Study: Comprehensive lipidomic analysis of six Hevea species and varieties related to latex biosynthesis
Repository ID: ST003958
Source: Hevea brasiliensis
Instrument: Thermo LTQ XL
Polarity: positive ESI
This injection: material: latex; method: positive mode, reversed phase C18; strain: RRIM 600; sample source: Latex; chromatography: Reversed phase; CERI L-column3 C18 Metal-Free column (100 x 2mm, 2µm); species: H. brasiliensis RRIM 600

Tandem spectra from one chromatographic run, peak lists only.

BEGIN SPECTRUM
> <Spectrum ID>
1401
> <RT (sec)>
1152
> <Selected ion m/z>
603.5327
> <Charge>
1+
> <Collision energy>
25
"mz","Height (%)"
"110.0882","7"
"138.9609","7"
"170.1034","5"
"245.2574","6"
"339.2071","6"
"534.3503","7"
"601.5170","13"
"603.5336","100"
END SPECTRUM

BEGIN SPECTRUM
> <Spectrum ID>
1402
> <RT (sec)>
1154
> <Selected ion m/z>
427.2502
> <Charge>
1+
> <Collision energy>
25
"mz","Height (%)"
"207.0086","7"
"261.0835","7"
"305.1562","7"
"306.3680","6"
"427.2505","100"
END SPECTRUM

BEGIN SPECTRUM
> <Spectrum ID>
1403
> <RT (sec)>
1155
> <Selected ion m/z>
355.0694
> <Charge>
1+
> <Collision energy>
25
"mz","Height (%)"
"197.2320","11"
"285.0094","25"
"308.8555","11"
"355.0697","100"
END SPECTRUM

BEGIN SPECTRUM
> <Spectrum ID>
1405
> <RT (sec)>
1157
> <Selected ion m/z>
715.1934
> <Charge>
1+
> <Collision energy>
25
"mz","Height (%)"
"113.9165","13"
"121.0280","90"
"198.2316","12"
"217.0971","14"
"230.8749","13"
"245.0181","14"
"315.9738","15"
"345.3712","18"
"380.4521","12"
"395.4003","14"
"453.1008","14"
"466.3560","13"
"466.3995","13"
"697.1860","100"
"697.7831","13"
END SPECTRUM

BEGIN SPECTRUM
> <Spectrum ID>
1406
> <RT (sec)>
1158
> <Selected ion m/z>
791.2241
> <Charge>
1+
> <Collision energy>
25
"mz","Height (%)"
"121.0279","93"
"180.0112","13"
"201.9054","12"
"213.0543","52"
"250.8689","15"
"254.9641","14"
"265.7721","13"
"288.6923","14"
"311.8313","14"
"386.8062","17"
"503.2509","16"
"597.4855","17"
"729.6474","18"
"751.1370","16"
"789.2141","38"
"791.2242","100"
END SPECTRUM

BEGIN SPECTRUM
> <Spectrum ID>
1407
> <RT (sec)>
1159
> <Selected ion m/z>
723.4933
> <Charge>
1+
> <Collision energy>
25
"mz","Height (%)"
"115.0505","19"
"135.9281","20"
"152.0386","20"
"158.8732","22"
"215.7605","25"
"231.9605","20"
"238.8147","22"
"332.9951","20"
"347.0087","23"
"350.3226","23"
"625.5225","57"
"698.1864","27"
"723.4957","100"
END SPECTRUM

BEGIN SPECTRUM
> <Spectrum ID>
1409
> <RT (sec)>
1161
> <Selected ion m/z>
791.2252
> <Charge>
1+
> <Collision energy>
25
"mz","Height (%)"
"121.0276","71"
"209.9898","13"
"213.0545","41"
"235.8833","13"
"343.2282","11"
"369.7685","14"
"376.9964","12"
"649.0241","13"
"697.1790","19"
"707.6666","12"
"791.2206","100"
END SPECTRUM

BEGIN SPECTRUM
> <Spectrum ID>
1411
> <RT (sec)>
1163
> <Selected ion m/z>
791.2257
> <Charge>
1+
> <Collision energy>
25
"mz","Height (%)"
"121.0276","100"
"213.0536","52"
"409.4433","14"
"432.9461","13"
"445.9085","12"
"445.9449","12"
"462.4630","19"
"580.3478","17"
"678.9650","16"
"687.3933","14"
"747.9447","14"
"791.2224","95"
END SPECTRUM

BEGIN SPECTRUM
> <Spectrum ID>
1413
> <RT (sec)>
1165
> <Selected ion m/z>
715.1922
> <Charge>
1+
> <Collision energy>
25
"mz","Height (%)"
"121.0280","100"
"145.9954","15"
"148.1516","14"
"170.1943","14"
"203.0920","17"
"217.0939","13"
"240.0438","17"
"245.0869","13"
"262.9874","15"
"318.2656","12"
"379.4677","14"
"454.5578","19"
"540.7363","17"
"566.8627","19"
"582.7727","14"
"634.5429","14"
"697.1826","95"
END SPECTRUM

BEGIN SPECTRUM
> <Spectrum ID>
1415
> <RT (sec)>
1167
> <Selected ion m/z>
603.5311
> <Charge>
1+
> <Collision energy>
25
"mz","Height (%)"
"165.8211","11"
"229.0648","11"
"259.1353","11"
"273.7202","11"
"291.9913","11"
"326.0300","11"
"386.7064","14"
"466.1163","11"
"490.2785","13"
"506.6168","12"
"603.5340","100"
END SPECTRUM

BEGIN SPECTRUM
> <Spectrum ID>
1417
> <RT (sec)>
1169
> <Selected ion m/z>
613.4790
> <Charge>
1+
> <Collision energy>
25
"mz","Height (%)"
"202.9853","10"
"236.9992","14"
"301.6896","10"
"458.9202","10"
"595.5815","11"
"613.4796","100"
END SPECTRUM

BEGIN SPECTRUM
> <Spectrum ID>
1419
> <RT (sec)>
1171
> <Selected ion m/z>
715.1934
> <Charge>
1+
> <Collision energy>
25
"mz","Height (%)"
"101.9127","12"
"121.0277","100"
"188.9894","12"
"236.8701","15"
"238.0228","12"
"343.8475","13"
"454.3603","12"
"599.6740","15"
"697.1832","79"
END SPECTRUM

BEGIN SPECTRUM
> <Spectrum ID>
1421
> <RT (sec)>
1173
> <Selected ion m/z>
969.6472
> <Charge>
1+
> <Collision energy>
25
"mz","Height (%)"
"107.9658","4"
"111.9286","4"
"181.0904","4"
"203.9932","4"
"224.8665","4"
"403.2116","4"
"403.8622","4"
"446.4353","5"
"489.2716","4"
"551.0466","4"
"622.9237","5"
"677.1343","4"
"700.9498","4"
"969.6447","100"
END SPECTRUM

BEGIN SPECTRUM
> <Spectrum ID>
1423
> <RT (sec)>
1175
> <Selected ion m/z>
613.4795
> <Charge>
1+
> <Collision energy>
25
"mz","Height (%)"
"144.1246","7"
"211.7507","8"
"312.0080","9"
"320.8849","7"
"380.7365","7"
"398.7294","8"
"613.4769","100"
END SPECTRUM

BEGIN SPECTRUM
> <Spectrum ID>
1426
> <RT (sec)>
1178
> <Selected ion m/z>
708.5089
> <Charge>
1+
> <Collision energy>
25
"mz","Height (%)"
"439.2022","3"
"495.2649","34"
"551.3273","48"
"607.3897","55"
"663.4521","100"
"708.5101","21"
END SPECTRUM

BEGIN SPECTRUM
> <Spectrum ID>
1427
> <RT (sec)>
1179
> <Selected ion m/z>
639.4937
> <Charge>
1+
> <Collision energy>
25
"mz","Height (%)"
"124.9800","1"
"288.0509","1"
"381.0546","1"
"485.2730","1"
"495.2421","2"
"526.8362","2"
"621.1479","3"
"639.4937","100"
END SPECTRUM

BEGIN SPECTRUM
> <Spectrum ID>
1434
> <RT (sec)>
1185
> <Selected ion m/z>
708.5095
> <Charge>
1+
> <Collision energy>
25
"mz","Height (%)"
"495.2650","28"
"551.3275","43"
"607.3898","51"
"663.4523","100"
"708.5101","22"
END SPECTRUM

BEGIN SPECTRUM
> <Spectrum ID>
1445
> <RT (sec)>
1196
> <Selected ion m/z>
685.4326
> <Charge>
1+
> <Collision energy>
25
"mz","Height (%)"
"108.8982","1"
"135.9540","1"
"162.1765","1"
"268.1335","1"
"294.2668","1"
"327.1657","1"
"413.6793","1"
"485.8021","1"
"522.3272","1"
"588.5753","1"
"685.4329","100"
END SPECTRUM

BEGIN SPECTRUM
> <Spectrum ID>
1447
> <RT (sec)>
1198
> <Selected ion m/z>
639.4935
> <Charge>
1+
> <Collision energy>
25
"mz","Height (%)"
"103.9461","4"
"132.8643","5"
"197.8042","5"
"305.2771","5"
"323.0513","4"
"381.8973","5"
"389.8434","5"
"401.6679","4"
"401.6947","4"
"457.9987","5"
"522.1301","5"
"621.1514","10"
"639.4929","100"
END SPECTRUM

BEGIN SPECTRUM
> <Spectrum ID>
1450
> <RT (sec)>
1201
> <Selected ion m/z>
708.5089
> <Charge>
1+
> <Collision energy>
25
"mz","Height (%)"
"439.2014","3"
"495.2642","32"
"551.3269","47"
"607.3890","58"
"663.4516","100"
"708.5097","24"
END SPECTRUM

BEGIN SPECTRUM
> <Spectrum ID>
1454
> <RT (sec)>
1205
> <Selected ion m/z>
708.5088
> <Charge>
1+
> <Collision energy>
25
"mz","Height (%)"
"495.2638","27"
"551.3268","39"
"607.3896","52"
"663.4515","100"
"679.4615","2"
"708.5082","17"
END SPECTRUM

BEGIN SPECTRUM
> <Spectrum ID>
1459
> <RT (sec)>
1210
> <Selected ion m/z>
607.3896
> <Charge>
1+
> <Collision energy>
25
"mz","Height (%)"
"132.1571","8"
"138.9586","9"
"157.9538","10"
"172.8112","9"
"192.9948","9"
"195.1177","10"
"257.9918","9"
"378.4073","8"
"439.1942","15"
"442.4023","9"
"495.2635","67"
"551.3309","38"
"605.5495","100"
"607.3911","46"
END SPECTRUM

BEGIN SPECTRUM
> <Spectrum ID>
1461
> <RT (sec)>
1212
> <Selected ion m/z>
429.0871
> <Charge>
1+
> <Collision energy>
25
"mz","Height (%)"
"119.0717","15"
"158.8155","18"
"167.0540","16"
"289.2509","15"
"334.6581","17"
"353.4266","13"
"359.0287","96"
"429.0882","100"
END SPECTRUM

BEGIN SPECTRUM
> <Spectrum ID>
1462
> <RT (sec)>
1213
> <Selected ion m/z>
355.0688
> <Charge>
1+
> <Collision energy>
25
"mz","Height (%)"
"123.9328","9"
"133.1030","17"
"141.8524","10"
"152.1085","9"
"171.8448","10"
"248.9210","9"
"261.1476","9"
"271.2607","9"
"285.0099","20"
"294.2201","11"
"304.7299","9"
"345.0656","11"
"355.0696","100"
END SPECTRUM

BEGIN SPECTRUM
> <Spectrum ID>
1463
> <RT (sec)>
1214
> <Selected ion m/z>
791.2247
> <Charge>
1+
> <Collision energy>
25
"mz","Height (%)"
"111.9085","12"
"121.0277","100"
"124.8529","13"
"144.8706","13"
"213.0536","74"
"256.1544","15"
"293.8099","13"
"319.8946","13"
"436.2297","13"
"520.6356","15"
"697.1927","25"
"789.2119","30"
"791.2258","78"
END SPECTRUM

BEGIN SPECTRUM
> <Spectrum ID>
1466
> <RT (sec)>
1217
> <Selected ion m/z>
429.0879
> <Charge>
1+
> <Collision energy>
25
"mz","Height (%)"
"104.9098","17"
"125.0804","19"
"148.1258","18"
"149.0476","19"
"186.8975","18"
"224.0550","17"
"226.8070","20"
"305.2764","19"
"315.9408","22"
"337.3110","19"
"359.0264","70"
"419.0881","26"
"429.0874","100"
END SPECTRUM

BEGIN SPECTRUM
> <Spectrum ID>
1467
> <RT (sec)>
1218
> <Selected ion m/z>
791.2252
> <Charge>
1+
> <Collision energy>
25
"mz","Height (%)"
"104.9645","14"
"118.8835","12"
"121.0279","85"
"153.8155","13"
"173.8568","12"
"187.7719","15"
"213.0532","59"
"381.3343","15"
"469.3859","12"
"529.7644","14"
"587.1534","12"
"789.2099","31"
"791.2209","100"
END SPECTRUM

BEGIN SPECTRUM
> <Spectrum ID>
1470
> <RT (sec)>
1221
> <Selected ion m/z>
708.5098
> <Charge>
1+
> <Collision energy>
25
"mz","Height (%)"
"495.2642","6"
"551.3277","15"
"607.3899","36"
"663.4515","100"
"706.4692","5"
"708.5082","3"
END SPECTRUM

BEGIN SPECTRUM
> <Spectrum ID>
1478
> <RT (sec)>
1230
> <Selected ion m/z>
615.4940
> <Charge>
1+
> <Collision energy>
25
"mz","Height (%)"
"163.1778","1"
"224.0180","1"
"272.9950","1"
"295.1145","1"
"360.8808","1"
"546.9774","1"
"615.4942","100"
END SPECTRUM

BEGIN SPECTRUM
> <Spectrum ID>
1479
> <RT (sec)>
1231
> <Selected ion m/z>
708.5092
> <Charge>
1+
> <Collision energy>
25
"mz","Height (%)"
"100.9946","4"
"106.0704","5"
"121.9275","5"
"121.9304","5"
"137.8220","5"
"156.0834","5"
"182.9049","5"
"250.1211","5"
"333.1088","4"
"436.1270","5"
"476.8419","6"
"480.1853","5"
"499.0188","5"
"516.7971","5"
"551.3252","24"
"587.1968","5"
"607.3878","36"
"663.4510","100"
END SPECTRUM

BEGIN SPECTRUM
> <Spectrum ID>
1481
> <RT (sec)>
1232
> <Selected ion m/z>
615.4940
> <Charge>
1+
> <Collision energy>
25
"mz","Height (%)"
"121.9899","1"
"128.9148","1"
"180.9336","1"
"251.9672","1"
"255.8956","1"
"357.9091","1"
"379.3020","1"
"379.3821","1"
"472.5719","1"
"503.2035","1"
"512.2774","1"
"541.1029","1"
"615.4943","100"
END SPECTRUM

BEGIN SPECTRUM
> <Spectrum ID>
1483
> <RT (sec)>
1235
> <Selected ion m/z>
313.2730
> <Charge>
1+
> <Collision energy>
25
"mz","Height (%)"
"106.0653","3"
"139.1252","3"
"232.1583","3"
"267.9942","3"
"313.2731","100"
END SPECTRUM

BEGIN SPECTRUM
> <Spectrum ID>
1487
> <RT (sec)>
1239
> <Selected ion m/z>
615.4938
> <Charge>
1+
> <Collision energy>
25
"mz","Height (%)"
"146.1062","2"
"148.0065","3"
"175.8275","2"
"229.0746","2"
"328.2375","2"
"340.2236","2"
"348.2341","2"
"413.4894","2"
"414.4421","3"
"493.7625","3"
"523.5151","2"
"615.4937","100"
END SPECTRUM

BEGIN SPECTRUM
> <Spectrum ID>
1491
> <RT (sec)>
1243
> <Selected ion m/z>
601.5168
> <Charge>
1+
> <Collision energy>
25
"mz","Height (%)"
"100.9691","1"
"102.1368","1"
"109.1006","2"
"118.0225","1"
"121.1013","3"
"259.1240","1"
"263.2375","2"
"362.0691","1"
"394.0963","1"
"394.7477","1"
"428.7923","1"
"498.0389","2"
"581.5707","2"
"585.8911","1"
"589.9568","1"
"599.5859","3"
"601.5176","100"
END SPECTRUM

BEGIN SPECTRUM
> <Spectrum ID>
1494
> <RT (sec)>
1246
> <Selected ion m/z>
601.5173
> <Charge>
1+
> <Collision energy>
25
"mz","Height (%)"
"109.1008","3"
"121.1008","3"
"123.1158","2"
"133.1013","2"
"151.1478","2"
"171.1956","1"
"182.8806","2"
"263.2366","3"
"265.2558","2"
"277.7728","2"
"352.3604","2"
"390.0493","2"
"451.3297","2"
"482.0665","2"
"540.7078","2"
"580.4664","2"
"599.5751","5"
"601.5181","100"
END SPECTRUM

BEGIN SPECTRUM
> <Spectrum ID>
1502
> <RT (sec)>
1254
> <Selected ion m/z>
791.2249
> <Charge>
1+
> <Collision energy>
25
"mz","Height (%)"
"121.0277","100"
"213.0535","50"
"271.7383","10"
"296.2607","13"
"446.0590","9"
"547.0231","12"
"650.8216","11"
"697.1985","18"
"789.2059","23"
"791.2227","84"
END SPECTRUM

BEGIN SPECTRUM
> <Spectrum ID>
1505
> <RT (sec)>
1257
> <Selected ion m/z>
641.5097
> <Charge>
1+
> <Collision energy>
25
"mz","Height (%)"
"111.1468","2"
"149.0153","2"
"183.8850","2"
"323.2975","3"
"439.1099","2"
"451.2916","2"
"464.2203","2"
"514.1857","2"
"515.9866","2"
"641.5103","100"
END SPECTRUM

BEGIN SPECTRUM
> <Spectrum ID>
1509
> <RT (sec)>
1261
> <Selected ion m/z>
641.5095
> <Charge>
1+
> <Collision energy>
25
"mz","Height (%)"
"151.9913","3"
"243.0428","3"
"314.7330","4"
"329.9389","4"
"641.5103","100"
END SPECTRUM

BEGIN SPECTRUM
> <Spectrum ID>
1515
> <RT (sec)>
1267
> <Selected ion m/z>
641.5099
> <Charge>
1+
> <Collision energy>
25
"mz","Height (%)"
"128.8778","8"
"162.8772","9"
"163.0301","8"
"246.2300","7"
"248.1988","8"
"282.1646","9"
"287.1456","9"
"422.3851","7"
"438.7887","8"
"525.0995","8"
"641.5119","100"
END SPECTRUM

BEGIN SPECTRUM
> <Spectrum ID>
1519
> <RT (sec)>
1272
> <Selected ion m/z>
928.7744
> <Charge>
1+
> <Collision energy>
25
"mz","Height (%)"
"106.9910","31"
"146.9590","36"
"162.1014","34"
"333.0759","100"
"686.6525","42"
"867.0386","38"
END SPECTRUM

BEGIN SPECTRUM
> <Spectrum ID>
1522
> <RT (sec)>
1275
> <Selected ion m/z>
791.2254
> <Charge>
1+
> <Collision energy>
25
"mz","Height (%)"
"121.0276","69"
"126.0726","11"
"150.0736","10"
"159.0363","9"
"174.0360","10"
"202.7795","10"
"213.0542","41"
"291.0883","10"
"321.9209","11"
"354.7336","9"
"555.4583","12"
"611.1505","11"
"665.8306","11"
"789.2071","21"
"791.2238","100"
END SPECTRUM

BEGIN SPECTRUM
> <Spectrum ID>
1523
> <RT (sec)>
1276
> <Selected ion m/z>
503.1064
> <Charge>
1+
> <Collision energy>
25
"mz","Height (%)"
"183.1790","25"
"236.9891","23"
"247.2754","34"
"299.0602","100"
"380.1000","20"
"419.8372","23"
"424.1613","24"
"450.2156","23"
"452.7126","26"
END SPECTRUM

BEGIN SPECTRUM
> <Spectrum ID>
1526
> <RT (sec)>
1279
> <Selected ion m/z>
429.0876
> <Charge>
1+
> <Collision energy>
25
"mz","Height (%)"
"119.1306","14"
"222.7866","15"
"359.0269","42"
"381.7851","14"
"419.0841","26"
"427.3091","17"
"429.0875","100"
END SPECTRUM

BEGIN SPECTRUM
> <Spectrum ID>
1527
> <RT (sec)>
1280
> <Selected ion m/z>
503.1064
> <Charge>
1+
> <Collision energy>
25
"mz","Height (%)"
"299.0616","100"
"341.1108","62"
"404.7363","30"
"405.0305","38"
"415.0312","57"
"460.1862","27"
END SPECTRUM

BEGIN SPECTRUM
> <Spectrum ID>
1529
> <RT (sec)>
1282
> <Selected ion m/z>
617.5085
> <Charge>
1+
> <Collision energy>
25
"mz","Height (%)"
"120.0163","3"
"169.1210","3"
"211.2641","3"
"380.3032","2"
"503.4992","3"
"617.5099","100"
END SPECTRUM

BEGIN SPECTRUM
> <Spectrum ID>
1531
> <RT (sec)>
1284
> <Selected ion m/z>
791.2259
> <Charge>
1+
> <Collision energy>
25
"mz","Height (%)"
"121.0279","100"
"131.8935","11"
"164.9876","11"
"189.8985","11"
"210.7899","10"
"213.0538","44"
"396.1846","13"
"415.0340","12"
"427.9107","12"
"440.2607","10"
"522.6365","11"
"592.9698","12"
"614.2446","11"
"661.8745","12"
"697.1744","16"
"753.9169","13"
"789.2071","25"
"791.2236","93"
END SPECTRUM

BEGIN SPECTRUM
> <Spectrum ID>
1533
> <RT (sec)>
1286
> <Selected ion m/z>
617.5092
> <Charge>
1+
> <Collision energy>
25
"mz","Height (%)"
"349.8785","2"
"403.6770","1"
"425.4217","2"
"432.4463","2"
"521.2801","1"
"587.6115","2"
"617.5095","100"
END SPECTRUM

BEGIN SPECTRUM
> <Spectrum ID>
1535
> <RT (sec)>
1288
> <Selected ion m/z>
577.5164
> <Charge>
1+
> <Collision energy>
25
"mz","Height (%)"
"114.8762","4"
"127.0624","3"
"163.9578","4"
"207.0359","4"
"455.1278","4"
"577.5176","100"
END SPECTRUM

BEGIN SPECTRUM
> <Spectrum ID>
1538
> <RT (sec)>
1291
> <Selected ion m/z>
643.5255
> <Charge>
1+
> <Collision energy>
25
"mz","Height (%)"
"105.1323","1"
"106.1281","1"
"150.8124","1"
"152.8722","1"
"234.9209","1"
"311.9638","1"
"322.1134","1"
"339.2874","2"
"345.7975","1"
"361.2672","1"
"417.0690","1"
"462.1453","1"
"566.8660","1"
"643.5257","100"
END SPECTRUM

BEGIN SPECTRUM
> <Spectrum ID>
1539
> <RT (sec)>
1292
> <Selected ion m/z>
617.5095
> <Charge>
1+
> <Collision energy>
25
"mz","Height (%)"
"109.9484","2"
"120.0302","2"
"140.1260","3"
"144.1854","3"
"166.1234","3"
"194.0686","3"
"232.8758","3"
"489.4182","2"
"617.5096","100"
END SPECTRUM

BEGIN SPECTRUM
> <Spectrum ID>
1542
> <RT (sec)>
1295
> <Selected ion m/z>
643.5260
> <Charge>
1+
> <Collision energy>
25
"mz","Height (%)"
"106.9439","1"
"115.0369","1"
"194.0482","1"
"284.8568","1"
"339.2900","1"
"361.2746","1"
"427.7769","1"
"429.4385","1"
"560.4702","1"
"579.2634","1"
"585.7859","1"
"607.6791","1"
"637.5296","1"
"643.5261","100"
END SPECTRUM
